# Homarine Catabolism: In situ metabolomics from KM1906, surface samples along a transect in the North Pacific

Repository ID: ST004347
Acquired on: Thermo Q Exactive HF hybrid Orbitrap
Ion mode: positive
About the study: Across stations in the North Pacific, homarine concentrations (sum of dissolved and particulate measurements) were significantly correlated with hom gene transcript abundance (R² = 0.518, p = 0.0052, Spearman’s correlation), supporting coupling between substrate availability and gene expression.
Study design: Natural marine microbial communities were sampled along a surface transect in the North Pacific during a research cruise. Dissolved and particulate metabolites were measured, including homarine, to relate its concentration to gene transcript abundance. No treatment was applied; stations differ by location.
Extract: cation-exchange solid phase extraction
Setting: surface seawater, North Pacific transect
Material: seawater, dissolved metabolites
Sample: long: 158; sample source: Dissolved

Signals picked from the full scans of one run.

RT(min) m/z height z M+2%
2.46 234.134 1.5e4 - -
2.48 97.992 3.3e4 - -
2.48 227.597 1.7e4 - -
2.48 202.217 1.6e4 - -
2.48 144.077 1.5e4 - -
2.49 356.881 2.1e4 - -
2.49 218.139 1.5e4 - -
2.49 147.984 1.4e4 - -
2.51 158.081 3.0e4 - -
2.51 456.883 1.6e4 - -
2.51 86.085 1.5e4 - -
2.51 398.994 1.5e4 - -
2.53 234.918 3.5e4 - -
2.53 355.935 3.1e4 - -
2.53 149.014 3.1e4 - -
2.54 183.169 2.2e4 - -
2.54 233.915 1.7e4 - -
2.56 143.107 1.5e4 - -
2.56 316.188 1.4e4 - -
2.57 162.033 3.6e4 - -
2.57 208.181 2.4e4 - -
2.57 240.919 2.4e4 - -
2.57 105.034 1.6e4 - -
2.57 259.170 1.4e4 - -
2.59 164.067 1.9e4 - -
2.59 111.081 1.8e4 - -
2.59 268.155 1.6e4 - -
2.61 99.100 1.6e4 - -
2.62 184.061 2.6e4 - -
2.64 360.248 3.8e4 - -
2.65 192.096 4.4e4 - -
2.67 124.097 2.1e4 - -
2.67 422.870 1.8e4 - -
2.68 107.061 5.4e4 - -
2.68 315.191 4.7e4 - -
2.68 144.081 2.9e4 - -
2.68 84.081 2.9e4 - -
2.68 304.248 2.2e4 - -
2.68 121.051 2.0e4 - -
2.68 193.102 2.0e4 - -
2.68 154.123 1.5e4 - -
2.68 334.311 1.5e4 - -
2.70 85.052 6.7e4 - -
2.70 123.056 6.3e4 - -
2.70 110.072 3.8e4 - -
2.70 111.067 3.8e4 - -
2.70 106.066 3.2e4 - -
2.70 97.051 3.2e4 - -
2.70 186.185 2.0e4 - -
2.70 150.128 2.0e4 - -
2.70 114.128 1.8e4 - -
2.70 521.359 1.7e4 - -
2.70 73.040 1.6e4 - -
2.72 173.071 2.7e4 - -
2.72 533.280 1.6e4 - -
2.72 179.064 1.6e4 - -
2.72 460.270 1.6e4 - -
2.72 394.353 1.4e4 - -
2.73 69.045 5.3e4 - -
2.73 136.062 1.8e4 - -
2.73 183.030 1.6e4 - -
2.73 183.102 1.5e4 - -
2.73 209.154 1.4e4 - -
2.75 216.095 3.2e4 - -
2.75 126.066 2.1e4 - -
2.75 140.071 2.0e4 - -
2.75 158.097 1.9e4 - -
2.75 128.144 1.9e4 - -
2.75 71.050 1.7e4 - -
2.75 121.040 1.7e4 - -
2.75 115.051 1.5e4 - -
2.76 369.135 6.1e4 - -
2.76 126.128 2.2e4 - -
2.76 171.102 1.8e4 - -
2.76 211.200 1.6e4 - -
2.76 497.970 1.5e4 - -
2.78 288.290 3.4e4 - -
2.78 157.097 2.8e4 - -
2.78 115.076 2.4e4 - -
2.78 108.045 1.9e4 - -
2.78 213.094 1.5e4 - -
2.78 482.406 1.5e4 - -
2.79 319.055 2.1e4 - -
2.79 95.019 1.7e4 - -
2.79 104.037 1.7e4 - -
2.81 140.082 1.9e4 - -
2.81 213.160 1.5e4 - -
2.82 219.048 1.8e4 - -
2.82 141.983 1.6e4 - -
2.84 358.235 2.4e4 - -
2.84 382.130 2.0e4 - -
2.84 343.154 1.9e4 - -
2.84 230.085 1.8e4 - -
2.84 143.107 1.6e4 - -
2.84 228.123 1.5e4 - -
2.84 284.295 1.5e4 - -
2.84 184.133 1.5e4 - -
2.86 199.054 2.4e4 - -
2.86 262.144 1.9e4 - -
2.86 261.144 1.8e4 - -
2.86 196.170 1.6e4 - -
2.87 401.887 2.3e4 - -
2.89 335.978 4.5e4 - -
2.89 315.301 1.8e4 - -
2.89 193.002 1.8e4 - -
2.89 425.267 1.6e4 - -
2.90 318.028 3.4e4 - -
2.92 84.058 3.1e4 - -
2.92 86.085 1.9e4 - -
2.92 148.097 1.7e4 - -
2.92 172.133 1.7e4 - -
2.92 142.004 1.5e4 - -
2.93 280.046 2.7e4 - -
2.93 191.013 2.4e4 - -
2.93 263.042 2.4e4 - -
2.93 117.066 1.9e4 - -
2.93 340.349 1.8e4 - -
2.93 349.005 1.5e4 - -
2.93 533.281 1.5e4 - -
2.95 250.051 3.6e4 - -
2.95 259.022 2.0e4 - -
2.95 136.112 1.9e4 - -
2.95 148.039 1.6e4 - -
2.95 211.200 1.5e4 - -
2.95 136.103 1.5e4 - -
2.96 389.090 2.2e4 - -
2.96 316.188 1.9e4 - -
2.96 185.154 1.8e4 - -
2.96 305.107 1.7e4 - -
2.98 153.057 3.3e4 - -
2.98 338.056 1.9e4 - -
2.98 179.064 1.7e4 - -
3.00 73.040 1.7e4 - -
3.00 198.113 1.6e4 - -
3.01 235.081 3.9e4 - -
3.01 537.167 1.6e4 - -
3.01 334.311 1.6e4 - -
3.01 151.087 1.5e4 - -
3.01 239.149 1.5e4 - -
3.03 313.177 2.7e4 - -
3.03 197.021 2.3e4 - -
3.03 125.096 2.1e4 - -
3.03 227.597 1.7e4 - -
3.03 275.176 1.4e4 - -
3.04 342.108 3.7e4 - -
3.04 138.055 3.5e4 - -
3.04 170.154 2.0e4 - -
3.04 160.133 1.9e4 - -
3.04 176.043 1.9e4 - -
3.04 139.112 1.7e4 - -
3.04 330.264 1.6e4 - -
3.06 478.866 3.3e4 - -
3.06 552.872 2.3e4 - -
3.06 382.877 2.2e4 - -
3.06 185.117 1.7e4 - -
3.06 432.239 1.7e4 - -
3.06 367.333 1.5e4 - -
3.07 339.088 2.2e4 - -
3.07 160.153 1.7e4 - -
3.09 399.891 2.2e4 - -
3.09 117.139 1.8e4 - -
3.09 234.134 1.6e4 - -
3.09 239.128 1.6e4 - -
3.09 67.030 1.5e4 - -
3.10 474.894 3.8e4 - -
3.10 428.276 1.9e4 - -
3.10 497.970 1.7e4 - -
3.10 350.327 1.6e4 - -
3.10 366.373 1.5e4 - -
3.12 148.097 1.5e4 - -
3.14 316.285 1.5e4 - -
3.15 278.203 1.6e4 - -
3.17 141.091 1.6e4 - -
3.17 105.034 1.4e4 - -
3.18 122.060 2.1e4 - -
3.18 227.201 1.6e4 - -
3.20 124.112 2.4e4 - -
3.20 256.059 2.1e4 - -
3.21 288.254 1.6e4 - -
3.23 399.395 1.6e4 - -
3.25 233.186 3.2e4 - -
3.25 246.243 1.7e4 - -
3.26 149.014 1.8e4 - -
3.26 109.065 1.5e4 - -
3.26 227.212 1.5e4 - -
3.28 113.079 1.7e4 - -
3.31 456.883 1.6e4 - -
3.32 170.154 1.6e4 - -
3.32 249.185 1.5e4 - -
3.34 482.406 2.0e4 - -
3.36 189.149 1.9e4 - -
3.36 133.064 1.8e4 - -
3.37 113.071 2.6e4 - -
3.37 302.306 2.2e4 - -
3.37 356.280 1.9e4 - -
3.37 240.919 1.8e4 - -
3.37 251.223 1.7e4 - -
3.37 113.060 1.6e4 - -
3.39 213.160 1.5e4 - -
3.40 284.295 1.6e4 - -
3.42 84.057 2.6e4 - -
3.42 152.128 1.9e4 - -
3.42 162.985 1.7e4 - -
3.42 227.592 1.6e4 - -
3.48 139.112 1.6e4 - -
3.48 174.033 1.5e4 - -
3.50 101.108 2.9e4 - -
3.50 145.097 2.7e4 - -
3.50 85.052 2.4e4 - -
3.50 709.516 2.1e4 - -
3.50 106.066 2.0e4 - -
3.50 497.970 1.8e4 - -
3.50 227.594 1.6e4 - -
3.51 120.056 6.0e4 - -
3.51 150.113 5.1e4 - -
3.51 278.903 3.3e4 - -
3.51 150.027 2.6e4 - -
3.51 123.056 2.2e4 - -
3.51 100.040 1.9e4 - -
3.51 70.041 1.8e4 - -
3.51 97.051 1.8e4 - -
3.51 197.129 1.7e4 - -
3.51 208.191 1.5e4 - -
3.51 153.077 1.5e4 - -
3.53 234.918 2.3e4 - -
3.53 219.048 1.9e4 - -
3.53 105.070 1.9e4 - -
3.53 140.011 1.7e4 - -
3.55 356.881 2.1e4 - -
3.55 158.097 1.8e4 - -
3.56 122.024 2.7e4 - -
3.56 71.069 2.6e4 - -
3.56 371.327 1.9e4 - -
3.56 130.006 1.8e4 - -
3.58 185.117 1.5e4 - -
3.58 262.238 1.5e4 - -
3.61 140.034 4.4e4 - -
3.61 318.301 1.9e4 - -
3.61 102.055 1.9e4 - -
3.61 84.045 1.8e4 - -
3.61 275.278 1.8e4 - -
3.61 338.056 1.7e4 - -
3.61 300.885 1.7e4 - -
3.61 422.870 1.6e4 - -
3.62 141.091 1.7e4 - -
3.62 179.064 1.5e4 - -
3.62 197.154 1.4e4 - -
3.64 173.071 2.2e4 - -
3.64 208.935 1.5e4 - -
3.65 234.134 1.8e4 - -
3.65 86.084 1.6e4 - -
3.65 425.267 1.5e4 - -
3.67 99.068 5.0e4 - -
3.67 244.264 2.7e4 - -
3.67 246.134 2.2e4 - -
3.69 141.984 1.6e4 - -
3.69 228.123 1.5e4 - -
3.70 366.052 2.8e4 - -
3.70 388.212 2.1e4 - -
3.70 227.590 2.0e4 - -
3.70 173.092 1.8e4 - -
3.70 133.064 1.6e4 - -
3.70 192.138 1.5e4 - -
3.72 65.027 1.8e4 - -
3.72 109.065 1.6e4 - -
3.72 288.253 1.4e4 - -
3.74 84.058 3.2e4 - -
3.74 122.043 1.8e4 - -
3.75 411.109 2.7e4 - -
3.75 115.076 1.7e4 - -
3.75 229.118 1.7e4 - -
3.75 213.065 1.4e4 - -
3.77 259.170 1.6e4 - -
3.78 171.102 2.0e4 - -
3.78 382.130 1.9e4 - -
3.78 140.054 1.7e4 - -
3.78 198.149 1.6e4 - -
3.78 111.081 1.5e4 - -
3.81 188.128 4.5e4 - -
3.81 117.042 2.8e4 - -
3.81 193.095 2.1e4 - -
3.81 147.081 2.0e4 - -
3.81 381.384 1.9e4 - -
3.81 251.985 1.8e4 - -
3.81 264.160 1.6e4 - -
3.81 117.068 1.5e4 - -
3.81 419.992 1.5e4 - -
3.83 261.121 6.4e4 - -
3.83 170.118 5.7e4 - -
3.83 162.076 2.3e4 - -
3.83 201.025 1.9e4 - -
3.83 213.160 1.7e4 - -
3.83 183.102 1.6e4 - -
3.84 93.045 5.0e4 - -
3.84 202.032 2.7e4 - -
3.84 128.071 2.5e4 - -
3.84 116.035 1.6e4 - -
3.84 262.238 1.6e4 - -
3.84 130.065 1.6e4 - -
3.84 182.987 1.5e4 - -
3.86 182.118 2.3e4 - -
3.86 359.054 1.9e4 - -
3.86 130.123 1.6e4 - -
3.86 213.114 1.5e4 - -
3.89 396.917 4.3e4 - -
3.91 133.064 1.4e4 - -
3.94 456.884 1.6e4 - -
3.94 227.201 1.4e4 - -
3.95 263.042 1.9e4 - -
3.95 460.270 1.7e4 - -
3.95 139.112 1.6e4 - -
3.97 140.046 4.0e4 - -
3.97 160.097 2.0e4 - -
3.97 202.217 1.7e4 - -
3.97 425.267 1.6e4 - -
3.98 388.212 2.7e4 - -
3.98 157.069 2.4e4 - -
3.98 275.176 2.0e4 - -
3.98 234.134 1.7e4 - -
3.98 148.035 1.7e4 - -
3.98 202.144 1.6e4 - -
4.00 166.080 1.9e4 - -
4.00 141.066 1.8e4 - -
4.00 533.281 1.5e4 - -
4.00 144.081 1.5e4 - -
4.00 415.212 1.5e4 - -
4.02 273.254 2.0e4 - -
4.02 105.034 1.7e4 - -
4.02 242.158 1.5e4 - -
4.02 166.117 1.5e4 - -
4.03 105.043 3.6e4 - -
4.03 165.066 1.8e4 - -
4.03 153.077 1.7e4 - -
4.03 65.027 1.6e4 - -
4.03 148.039 1.5e4 - -
4.05 218.212 2.5e4 - -
4.06 338.057 2.7e4 - -
4.06 382.130 1.7e4 - -
4.06 208.191 1.4e4 - -
4.08 432.238 1.6e4 - -
4.08 140.082 1.5e4 - -
4.08 113.035 1.5e4 - -
4.11 102.067 1.6e4 - -
4.11 88.022 1.5e4 - -
4.13 115.087 3.1e4 - -
4.13 208.935 1.6e4 - -
4.14 334.311 1.8e4 - -
4.14 104.037 1.7e4 - -
4.14 181.015 1.7e4 - -
4.14 263.042 1.5e4 - -
4.16 212.165 1.5e4 - -
4.16 123.056 1.5e4 - -
4.16 90.111 1.5e4 - -
4.17 226.211 1.5e4 - -
4.19 366.373 1.5e4 - -
4.20 186.113 1.8e4 - -
4.20 230.175 1.6e4 - -
4.23 240.919 2.0e4 - -
4.23 211.200 2.0e4 - -
4.23 143.107 1.9e4 - -
4.23 217.159 1.8e4 - -
4.23 65.027 1.8e4 - -
4.23 145.097 1.5e4 - -
4.23 213.160 1.4e4 - -
4.25 152.128 1.8e4 - -
4.27 284.295 1.7e4 - -
4.27 183.030 1.6e4 - -
4.27 183.102 1.5e4 - -
4.27 202.217 1.4e4 - -
4.28 143.054 5.7e4 - -
4.28 227.201 1.8e4 - -
4.28 158.081 1.5e4 - -
4.30 356.881 1.8e4 - -
4.32 384.157 1.6e4 - -
4.36 162.985 2.0e4 - -
4.36 179.064 1.7e4 - -
4.36 112.112 1.6e4 - -
4.36 166.975 1.6e4 - -
4.38 222.113 2.2e4 - -
4.38 126.128 1.5e4 - -
4.39 533.281 1.7e4 - -
4.41 208.170 2.2e4 - -
4.41 104.108 2.2e4 - -
4.41 129.139 1.6e4 - -
4.42 170.045 3.5e4 - -
4.42 216.095 2.8e4 - -
4.42 681.485 1.5e4 - -
4.44 152.071 1.4e4 - -
4.44 144.077 1.4e4 - -
4.44 208.155 1.4e4 - -
4.46 133.064 1.8e4 - -
4.46 153.091 1.7e4 - -
4.47 405.135 3.3e4 - -
4.47 218.073 2.8e4 - -
4.47 125.096 1.6e4 - -
4.47 80.949 1.6e4 - -
4.49 709.516 2.3e4 - -
4.49 371.327 1.8e4 - -
4.49 262.238 1.6e4 - -
4.49 228.123 1.5e4 - -
